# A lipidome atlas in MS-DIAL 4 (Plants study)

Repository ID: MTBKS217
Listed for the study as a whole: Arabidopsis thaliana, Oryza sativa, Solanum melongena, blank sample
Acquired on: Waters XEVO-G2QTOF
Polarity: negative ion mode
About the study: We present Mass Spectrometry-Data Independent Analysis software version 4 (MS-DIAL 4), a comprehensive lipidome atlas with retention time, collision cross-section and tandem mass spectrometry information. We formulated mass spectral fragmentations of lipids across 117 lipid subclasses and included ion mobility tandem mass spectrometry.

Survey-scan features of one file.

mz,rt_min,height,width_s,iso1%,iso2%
938.519,6.79,3.6e2,3,-,-
1129.803,6.79,5.8e2,2,-,-
1034.811,6.79,3.5e2,1,-,-
231.934,6.80,3.8e2,6,-,-
1076.767,6.80,2.6e2,1,-,-
869.676,6.80,5.6e2,3,-,-
123.058,6.80,5.0e2,14,-,-
195.813,6.80,4.2e2,4,-,-
1071.788,6.80,4.1e2,5,-,-
127.054,6.80,3.1e2,4,-,-
156.983,6.80,2.5e2,3,-,-
1070.759,6.80,2.4e2,3,-,-
848.600,6.81,8.0e2,3,-,-
849.616,6.81,4.8e2,3,-,-
694.454,6.81,3.4e2,2,-,-
137.035,6.81,2.8e2,10,-,-
245.947,6.82,4.3e2,2,-,-
957.746,6.82,3.8e2,1,-,-
1468.915,6.82,3.7e2,3,-,-
137.028,6.82,2.5e2,3,-,-
136.051,6.82,3.5e2,6,-,-
1448.953,6.82,3.5e2,3,-,-
219.844,6.82,3.6e2,7,-,-
197.809,6.83,5.8e2,9,-,-
142.883,6.83,4.0e2,3,-,-
195.809,6.83,3.9e2,5,-,-
669.452,6.83,8.2e2,14,-,-
144.925,6.83,5.7e2,3,-,-
938.540,6.83,5.0e2,3,-,-
144.882,6.83,3.0e2,1,-,-
597.471,6.84,3.1e2,2,-,-
138.015,6.84,3.0e2,1,-,-
106.042,6.84,2.9e2,2,-,-
221.842,6.84,2.4e2,4,-,-
124.051,6.84,4.7e2,13,-,-
944.729,6.84,4.4e2,7,-,-
197.805,6.85,6.0e2,7,-,-
479.479,6.85,4.2e2,3,-,-
120.057,6.85,2.7e2,5,-,-
952.515,6.85,2.5e2,3,-,-
693.443,6.85,5.7e2,2,-,-
1444.955,6.85,3.6e2,4,-,-
196.884,6.85,3.6e2,2,-,-
102.933,6.85,2.8e2,7,-,-
901.710,6.85,4.4e2,3,-,-
187.940,6.86,4.8e2,2,-,-
134.036,6.86,3.9e2,5,-,-
106.038,6.86,3.5e2,2,-,-
142.879,6.86,3.4e2,3,-,-
1467.938,6.86,2.9e2,6,-,-
944.744,6.87,4.4e2,9,57,-
623.510,6.87,4.3e2,6,-,-
1101.783,6.87,3.6e2,4,64,-
889.704,6.87,3.4e2,2,-,-
124.057,6.87,3.3e2,2,-,-
720.494,6.88,5.5e2,6,-,-
1444.931,6.88,3.6e2,3,-,-
1133.750,6.88,2.9e2,4,-,-
930.698,6.88,4.3e2,3,-,-
162.893,6.88,2.9e2,5,-,-
485.290,6.88,2.6e2,5,-,-
595.486,6.89,4.6e2,4,-,-
231.926,6.89,3.2e2,5,-,-
180.840,6.90,7.2e2,7,-,-
619.569,6.90,3.7e2,3,-,-
199.804,6.91,3.7e2,6,-,-
195.814,6.91,3.4e2,4,-,-
901.694,6.91,3.0e2,5,-,-
1053.767,6.92,3.3e2,5,-,-
148.050,6.92,3.1e2,3,-,-
127.048,6.93,2.7e2,4,-,-
1143.806,6.94,3.9e2,2,-,-
112.985,6.94,2.9e2,7,-,-
121.043,6.94,2.5e2,8,-,-
691.442,6.94,2.5e2,3,-,-
144.880,6.95,4.9e2,10,-,-
1078.784,6.95,3.9e2,4,-,-
106.041,6.95,3.6e2,5,-,-
545.493,6.95,3.1e2,3,-,-
107.023,6.95,2.9e2,2,-,-
150.068,6.95,2.8e2,6,-,-
670.444,6.95,2.6e2,4,-,-
124.050,6.95,3.6e2,2,-,-
1051.772,6.95,3.2e2,3,-,-
139.050,6.95,2.4e2,4,-,-
187.943,6.96,3.4e2,3,-,-
199.809,6.96,3.0e2,3,-,-
939.530,6.96,2.6e2,6,-,-
159.974,6.97,6.4e2,3,-,-
201.954,6.97,3.0e2,4,-,-
903.721,6.97,2.8e2,3,-,-
766.692,6.98,7.1e2,8,-,-
245.949,6.98,5.0e2,4,-,-
767.706,6.98,4.2e2,6,-,-
159.979,7.00,6.4e2,6,-,-
981.654,7.00,2.8e2,2,-,-
734.460,7.00,2.5e2,3,-,-
197.808,7.00,6.6e2,5,-,-
880.670,7.00,3.7e2,12,-,-
219.841,7.00,2.9e2,3,-,-
1468.937,7.00,2.9e2,5,-,-
1060.824,7.00,8.3e2,6,-,-
673.476,7.00,6.5e2,3,-,-
1047.813,7.00,2.9e2,2,-,-
107.025,7.01,2.7e2,7,-,-
901.719,7.01,6.3e2,3,-,-
672.465,7.01,5.4e2,2,-,-
144.924,7.01,4.8e2,5,-,-
939.523,7.01,4.5e2,2,-,-
257.818,7.01,3.8e2,7,-,-
561.525,7.01,3.4e2,2,-,-
1443.931,7.01,2.9e2,4,-,-
245.945,7.01,2.7e2,3,-,-
148.055,7.01,2.6e2,4,-,-
1002.637,7.01,2.6e2,2,-,-
902.709,7.02,4.3e2,2,-,-
1087.808,7.02,6.9e2,4,27,-
970.742,7.02,5.4e2,7,-,-
1421.948,7.02,5.0e2,3,-,-
842.595,7.02,2.6e2,3,-,-
110.040,7.03,3.9e2,2,-,-
1047.798,7.03,2.6e2,4,-,-
162.894,7.03,2.5e2,5,-,-
137.007,7.03,2.5e2,7,-,-
672.475,7.03,4.7e2,8,-,-
903.696,7.03,4.1e2,4,-,-
885.709,7.03,2.5e2,5,-,-
112.990,7.04,3.1e2,4,-,-
199.805,7.05,5.5e2,3,-,-
187.940,7.05,5.2e2,4,-,-
701.625,7.05,3.3e2,4,-,-
691.442,7.05,2.6e2,5,-,-
930.697,7.06,3.3e2,4,-,-
545.497,7.06,2.9e2,9,-,-
180.842,7.07,6.7e2,3,-,-
645.547,7.07,5.6e2,7,-,-
700.633,7.07,5.6e2,5,-,-
560.518,7.07,2.9e2,3,-,-
927.746,7.07,2.4e2,2,-,-
1449.966,7.08,7.6e2,11,-,-
245.950,7.08,4.7e2,6,-,-
255.819,7.08,3.7e2,4,-,-
322.715,7.08,2.7e2,5,-,-
493.500,7.09,5.8e2,4,52,-
951.511,7.09,2.4e2,10,-,-
485.284,7.09,2.7e2,6,-,-
231.935,7.10,3.9e2,9,-,-
670.452,7.10,3.7e2,3,-,-
195.810,7.11,4.7e2,10,-,-
694.457,7.11,3.7e2,9,-,-
156.985,7.11,3.2e2,5,-,-
793.615,7.13,5.1e2,4,-,-
1036.804,7.13,4.4e2,3,-,-
971.753,7.13,3.2e2,9,-,-
643.541,7.14,6.2e2,4,-,-
124.052,7.14,5.4e2,3,-,-
641.523,7.14,4.4e2,4,-,-
144.922,7.14,3.0e2,11,-,-
736.377,7.14,3.0e2,5,-,-
187.947,7.14,2.7e2,3,-,-
1087.816,7.14,2.6e2,4,-,-
687.521,7.14,2.5e2,6,-,-
1028.760,7.15,7.2e2,3,63,20
106.042,7.15,4.5e2,5,-,-
731.516,7.15,3.7e2,3,-,-
669.561,7.15,2.8e2,4,-,-
735.371,7.15,2.7e2,4,-,-
1027.756,7.16,6.6e2,5,-,-
780.708,7.16,3.4e2,5,-,-
734.366,7.16,2.8e2,5,-,-
670.566,7.16,2.6e2,3,-,-
932.720,7.17,5.2e2,5,-,-
574.706,7.17,4.6e2,4,-,-
123.057,7.17,4.2e2,2,-,-
1086.857,7.17,2.4e2,2,-,-
897.729,7.18,7.8e2,6,32,-
906.702,7.18,5.5e2,6,-,-
148.050,7.18,5.2e2,4,-,-
669.453,7.19,6.4e2,19,-,-
905.710,7.19,6.1e2,3,-,-
1445.968,7.19,4.0e2,5,-,-
134.036,7.19,3.3e2,6,-,-
939.530,7.23,8.2e2,3,-,-
187.941,7.23,5.6e2,4,-,-
673.475,7.23,2.7e2,3,-,-
1055.773,7.23,3.5e2,9,-,-
1053.763,7.23,2.7e2,6,-,-
257.817,7.24,2.9e2,10,-,-
636.514,7.25,7.5e2,2,-,-
231.929,7.25,3.8e2,5,-,-
669.449,7.26,6.3e2,9,55,-
741.472,7.26,2.8e2,4,-,-
1068.823,7.26,2.5e2,3,-,-
1423.967,7.26,5.0e2,12,-,-
1424.950,7.26,3.6e2,5,-,-
142.881,7.27,5.2e2,1,-,-
136.049,7.27,4.4e2,2,-,-
110.040,7.27,3.1e2,4,-,-
122.036,7.27,3.4e2,4,-,-
226.900,7.27,3.1e2,3,-,-
